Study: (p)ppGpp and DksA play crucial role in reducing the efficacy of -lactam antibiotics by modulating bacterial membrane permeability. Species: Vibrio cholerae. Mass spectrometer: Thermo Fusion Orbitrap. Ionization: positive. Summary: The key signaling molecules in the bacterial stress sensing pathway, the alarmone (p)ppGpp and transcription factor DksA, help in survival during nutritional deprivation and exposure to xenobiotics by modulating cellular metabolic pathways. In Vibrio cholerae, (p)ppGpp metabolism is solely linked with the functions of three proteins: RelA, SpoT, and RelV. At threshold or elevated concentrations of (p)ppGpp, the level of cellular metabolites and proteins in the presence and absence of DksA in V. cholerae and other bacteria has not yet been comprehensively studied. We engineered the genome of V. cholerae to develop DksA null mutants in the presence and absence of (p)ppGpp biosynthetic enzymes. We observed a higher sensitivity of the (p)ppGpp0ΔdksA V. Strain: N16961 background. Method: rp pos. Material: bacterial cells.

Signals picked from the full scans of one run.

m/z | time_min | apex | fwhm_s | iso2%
174.1278 | 9.29 | 1.2e4 | 46 | -
159.9823 | 9.29 | 1.0e4 | 76 | -
313.2738 | 9.29 | 9.3e3 | 73 | -
225.1485 | 9.32 | 4.8e4 | 16 | -
261.1460 | 9.32 | 4.6e4 | 9 | -
245.1147 | 9.32 | 3.3e4 | 7 | -
357.1472 | 9.32 | 9.0e3 | 16 | -
370.2512 | 9.32 | 8.4e3 | 11 | -
177.1274 | 9.35 | 3.7e4 | 12 | -
205.1224 | 9.35 | 2.6e4 | 12 | -
263.1644 | 9.35 | 1.6e4 | 46 | -
393.2976 | 9.35 | 1.5e4 | 30 | -
105.0398 | 9.35 | 1.0e4 | 81 | -
289.1411 | 9.38 | 4.9e4 | 7 | -
249.1482 | 9.38 | 4.4e4 | 28 | -
256.2635 | 9.38 | 3.2e4 | 12 | -
207.1377 | 9.38 | 2.0e4 | 30 | -
162.9736 | 9.38 | 1.3e4 | 74 | -
217.1587 | 9.41 | 1.1e4 | 18 | -
172.1696 | 9.44 | 2.0e4 | 9 | -
335.1853 | 9.44 | 1.1e4 | 30 | -
316.2846 | 9.47 | 3.2e4 | 9 | -
183.0805 | 9.47 | 2.8e4 | 9 | -
454.2928 | 9.47 | 2.4e4 | 16 | -
261.2213 | 9.47 | 1.2e4 | 10 | -
87.0442 | 9.50 | 4.5e4 | 9 | -
115.1118 | 9.50 | 3.4e4 | 9 | -
167.1431 | 9.50 | 2.1e4 | 62 | -
263.0562 | 9.50 | 2.1e4 | 12 | -
165.1274 | 9.53 | 3.3e4 | 25 | -
263.1254 | 9.53 | 3.1e4 | 7 | -
233.1512 | 9.53 | 2.5e4 | 14 | -
221.1173 | 9.53 | 1.2e4 | 37 | -
150.1125 | 9.56 | 4.3e4 | 39 | -
237.1848 | 9.56 | 2.8e4 | 7 | -
219.1382 | 9.56 | 1.9e4 | 19 | -
325.2713 | 9.56 | 1.8e4 | 12 | -
303.2894 | 9.56 | 1.5e4 | 11 | -
446.3840 | 9.59 | 3.9e4 | 9 | -
163.0794 | 9.59 | 3.0e4 | 12 | -
278.2690 | 9.59 | 2.4e4 | 64 | -
227.2006 | 9.59 | 2.3e4 | 60 | -
312.2171 | 9.59 | 2.2e4 | 11 | -
215.1642 | 9.59 | 1.7e4 | 383 | -
147.1200 | 9.59 | 1.7e4 | 51 | -
208.1543 | 9.59 | 1.5e4 | 32 | -
245.1509 | 9.59 | 1.4e4 | 7 | -
257.1359 | 9.59 | 1.3e4 | 65 | -
393.2975 | 9.59 | 1.3e4 | 28 | -
206.1023 | 9.59 | 1.2e4 | 16 | -
270.2792 | 9.62 | 3.8e4 | 25 | -
249.1490 | 9.62 | 3.2e4 | 7 | -
141.0911 | 9.62 | 1.9e4 | 56 | -
227.1643 | 9.62 | 1.5e4 | 42 | -
305.1751 | 9.62 | 1.0e4 | 16 | -
379.2812 | 9.65 | 2.3e4 | 11 | -
229.1798 | 9.65 | 9.7e3 | 12 | -
135.0805 | 9.68 | 4.9e4 | 7 | -
237.1489 | 9.68 | 3.8e4 | 12 | -
186.1853 | 9.68 | 2.6e4 | 9 | -
271.1673 | 9.68 | 1.7e4 | 11 | -
120.9800 | 9.68 | 9.3e3 | 18 | -
189.1274 | 9.71 | 2.5e4 | 32 | -
207.1378 | 9.71 | 1.9e4 | 18 | -
237.1849 | 9.71 | 1.5e4 | 7 | -
148.9758 | 9.71 | 1.1e4 | 16 | -
221.1900 | 9.71 | 9.3e3 | 12 | -
242.2479 | 9.73 | 2.6e4 | 12 | -
237.1459 | 9.76 | 2.7e4 | 18 | -
134.9587 | 9.76 | 2.2e4 | 143 | -
251.1632 | 9.76 | 2.2e4 | 18 | -
816.4473 | 9.76 | 1.9e4 | 19 | -
806.4181 | 9.76 | 1.6e4 | 26 | -
275.1617 | 9.76 | 1.5e4 | 9 | -
197.1148 | 9.76 | 1.2e4 | 28 | -
162.9913 | 9.79 | 2.9e4 | 19 | -
213.1250 | 9.79 | 2.1e4 | 7 | -
342.3733 | 9.79 | 2.0e4 | 7 | -
739.4500 | 9.79 | 1.6e4 | 23 | -
109.0761 | 9.79 | 1.3e4 | 14 | -
313.1988 | 9.79 | 1.2e4 | 7 | -
386.2262 | 9.82 | 3.0e4 | 42 | -
759.4479 | 9.82 | 2.9e4 | 48 | -
505.2536 | 9.82 | 2.7e4 | 37 | -
783.5152 | 9.82 | 2.5e4 | 12 | -
763.4495 | 9.82 | 2.0e4 | 28 | -
187.1117 | 9.82 | 2.0e4 | 25 | -
256.1600 | 9.82 | 1.5e4 | 65 | -
228.2686 | 9.85 | 3.5e4 | 16 | -
313.3577 | 9.85 | 2.6e4 | 9 | -
253.1801 | 9.85 | 1.7e4 | 9 | -
713.5153 | 9.85 | 1.6e4 | 30 | -
253.1409 | 9.88 | 3.3e4 | 14 | -
305.2113 | 9.88 | 1.2e4 | 9 | -
299.2582 | 9.88 | 1.1e4 | 26 | -
191.9721 | 9.88 | 1.0e4 | 12 | -
205.1587 | 9.91 | 3.6e4 | 27 | -
314.3417 | 9.91 | 3.2e4 | 9 | -
272.2042 | 9.91 | 2.3e4 | 32 | -
728.4839 | 9.91 | 2.3e4 | 26 | -
312.1966 | 9.91 | 2.0e4 | 26 | -
265.1773 | 9.94 | 4.9e4 | 7 | -
303.2894 | 9.94 | 3.9e4 | 7 | -
308.2948 | 9.94 | 3.9e4 | 9 | -
320.3159 | 9.94 | 2.7e4 | 11 | -
696.4891 | 9.94 | 2.6e4 | 35 | -
225.1851 | 9.94 | 2.3e4 | 32 | -
293.2099 | 9.94 | 2.3e4 | 12 | -
307.1906 | 9.94 | 2.2e4 | 49 | -
175.1481 | 9.94 | 2.1e4 | 21 | -
623.5359 | 9.94 | 1.9e4 | 26 | -
573.9065 | 9.94 | 1.8e4 | 14 | -
331.1896 | 9.94 | 1.7e4 | 18 | -
337.0749 | 9.94 | 1.6e4 | 9 | -
267.1567 | 9.97 | 4.9e4 | 14 | -
319.0787 | 9.97 | 4.5e4 | 16 | -
289.1410 | 9.97 | 3.9e4 | 7 | -
332.2795 | 9.97 | 3.9e4 | 18 | -
672.5259 | 9.97 | 3.8e4 | 9 | -
209.1536 | 9.97 | 3.8e4 | 12 | -
336.1053 | 9.97 | 3.2e4 | 7 | -
677.4808 | 9.97 | 3.0e4 | 9 | -
469.2197 | 9.97 | 1.5e4 | 7 | -
297.0826 | 9.97 | 1.5e4 | 35 | -
285.1852 | 9.97 | 1.4e4 | 18 | -
372.7279 | 9.97 | 1.1e4 | 19 | -
317.2115 | 9.97 | 1.0e4 | 11 | -
567.4466 | 10.00 | 4.0e4 | 9 | -
340.3574 | 10.00 | 3.6e4 | 25 | -
247.1695 | 10.00 | 2.8e4 | 16 | -
162.9913 | 10.00 | 2.4e4 | 12 | -
453.2807 | 10.00 | 2.2e4 | 32 | -
304.2299 | 10.00 | 1.6e4 | 23 | -
729.4874 | 10.00 | 1.3e4 | 23 | -
634.4440 | 10.03 | 4.3e4 | 34 | -
381.2614 | 10.03 | 3.3e4 | 7 | -
775.4210 | 10.03 | 2.8e4 | 41 | -
213.1849 | 10.03 | 2.6e4 | 578 | -
551.8939 | 10.03 | 2.0e4 | 18 | -
714.4943 | 10.03 | 2.0e4 | 39 | -
760.4521 | 10.03 | 1.5e4 | 32 | -
589.5191 | 10.03 | 1.4e4 | 34 | -
343.1880 | 10.03 | 1.1e4 | 11 | -
766.4688 | 10.06 | 2.4e4 | 41 | -
485.2876 | 10.06 | 1.9e4 | 39 | -
275.2007 | 10.09 | 3.7e4 | 34 | -
791.4810 | 10.09 | 3.6e4 | 41 | -
693.5143 | 10.09 | 3.5e4 | 26 | -
233.1539 | 10.09 | 3.5e4 | 9 | -
679.5102 | 10.09 | 3.1e4 | 28 | -
766.5335 | 10.09 | 2.9e4 | 39 | -
734.4706 | 10.09 | 2.9e4 | 32 | -
801.4366 | 10.09 | 2.7e4 | 39 | -
785.4639 | 10.09 | 2.7e4 | 42 | -
757.4324 | 10.09 | 2.4e4 | 34 | -
720.5454 | 10.09 | 2.2e4 | 35 | -
790.4317 | 10.09 | 1.6e4 | 25 | -
757.4991 | 10.09 | 1.5e4 | 37 | -
647.4646 | 10.09 | 1.5e4 | 41 | -
320.2923 | 10.12 | 4.7e4 | 11 | -
529.8806 | 10.12 | 2.6e4 | 16 | -
391.7542 | 10.12 | 2.3e4 | 35 | -
480.3086 | 10.12 | 2.2e4 | 44 | -
734.5331 | 10.12 | 2.1e4 | 42 | -
251.2006 | 10.12 | 1.7e4 | 23 | -
773.4049 | 10.12 | 1.7e4 | 26 | -
467.2769 | 10.12 | 1.3e4 | 37 | -
123.0033 | 10.12 | 1.2e4 | 25 | -
526.4106 | 10.15 | 4.7e4 | 5 | -
357.2432 | 10.15 | 3.7e4 | 28 | -
259.1905 | 10.15 | 3.2e4 | 19 | -
603.5348 | 10.15 | 1.9e4 | 34 | -
259.2057 | 10.15 | 1.7e4 | 14 | -
412.3786 | 10.18 | 3.7e4 | 16 | -
712.5118 | 10.18 | 3.5e4 | 39 | -
507.8674 | 10.18 | 3.0e4 | 12 | -
475.2974 | 10.18 | 2.3e4 | 14 | -
298.3468 | 10.18 | 2.2e4 | 12 | -
563.5034 | 10.18 | 1.9e4 | 48 | -
214.1131 | 10.18 | 1.1e4 | 14 | -
205.1951 | 10.18 | 8.9e3 | 18 | -
978.6446 | 10.21 | 4.1e4 | 7 | -
444.4050 | 10.21 | 2.0e4 | 12 | -
325.2374 | 10.21 | 1.3e4 | 21 | -
511.3033 | 10.21 | 1.1e4 | 18 | -
206.1024 | 10.21 | 9.5e3 | 19 | -
181.0495 | 10.23 | 4.5e4 | 7 | -
723.5074 | 10.23 | 3.5e4 | 46 | -
261.1852 | 10.23 | 2.2e4 | 14 | -
214.2166 | 10.23 | 2.1e4 | 11 | -
372.3471 | 10.23 | 2.1e4 | 18 | -
441.3727 | 10.23 | 1.7e4 | 7 | -
245.0508 | 10.23 | 1.5e4 | 74 | -
329.2111 | 10.23 | 1.3e4 | 18 | -
455.2963 | 10.23 | 1.2e4 | 14 | -
141.1638 | 10.23 | 1.2e4 | 41 | -
199.0941 | 10.23 | 1.1e4 | 25 | -
908.5849 | 10.23 | 1.0e4 | 14 | -
140.9525 | 10.23 | 8.7e3 | 14 | -
375.2870 | 10.26 | 4.8e4 | 9 | -
